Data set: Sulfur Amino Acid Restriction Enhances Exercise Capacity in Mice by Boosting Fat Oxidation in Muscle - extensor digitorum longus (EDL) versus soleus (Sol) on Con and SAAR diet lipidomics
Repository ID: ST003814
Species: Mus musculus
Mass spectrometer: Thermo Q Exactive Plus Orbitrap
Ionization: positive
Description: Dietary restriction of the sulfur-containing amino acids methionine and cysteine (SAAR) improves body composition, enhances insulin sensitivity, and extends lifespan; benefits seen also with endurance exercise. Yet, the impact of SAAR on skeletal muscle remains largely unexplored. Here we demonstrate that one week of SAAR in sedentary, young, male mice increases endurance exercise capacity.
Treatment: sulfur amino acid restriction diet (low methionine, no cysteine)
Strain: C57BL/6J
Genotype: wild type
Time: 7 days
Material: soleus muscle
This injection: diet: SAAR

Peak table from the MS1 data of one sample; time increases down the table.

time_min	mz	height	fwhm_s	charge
11.17	555.889	9.2e5	18	1
11.17	358.307	9.0e5	8	-
11.17	376.318	8.3e5	7	-
11.17	468.383	7.2e5	8	1
11.17	341.283	6.9e5	33	1
11.17	864.574	6.5e5	17	1
11.17	329.283	5.3e5	63	-
11.17	326.341	4.6e5	8	-
11.17	433.403	4.4e5	13	-
11.17	437.341	4.4e5	43	-
11.17	391.356	4.1e5	45	-
11.20	505.461	1.1e6	15	1
11.20	425.341	8.8e5	78	-
11.20	796.512	6.7e5	14	1
11.20	840.538	5.5e5	31	1
11.20	451.375	3.6e5	7	-
11.22	376.328	8.0e5	78	-
11.22	580.433	7.7e5	10	1
11.22	752.566	6.0e5	10	1
11.22	847.732	3.5e5	25	-
11.24	353.341	1.3e6	38	1
11.24	402.336	5.7e5	8	-
11.24	414.357	4.8e5	8	-
11.24	457.401	3.7e5	8	-
11.24	256.263	3.5e5	10	-
11.31	552.483	1.0e6	11	1
11.31	778.501	5.4e5	15	1
11.31	670.459	4.1e5	31	1
11.31	426.430	4.0e5	15	-
11.31	796.548	3.8e5	11	1
11.34	459.430	2.4e6	10	1
11.34	536.540	1.3e6	11	1
11.34	409.403	1.2e6	15	1
11.34	489.427	1.1e6	11	1
11.34	467.445	9.1e5	11	1
11.34	824.543	8.5e5	20	1
11.34	537.487	4.8e5	15	-
11.34	818.734	3.6e5	17	1
11.34	484.472	3.5e5	11	-
11.34	566.550	3.5e5	14	-
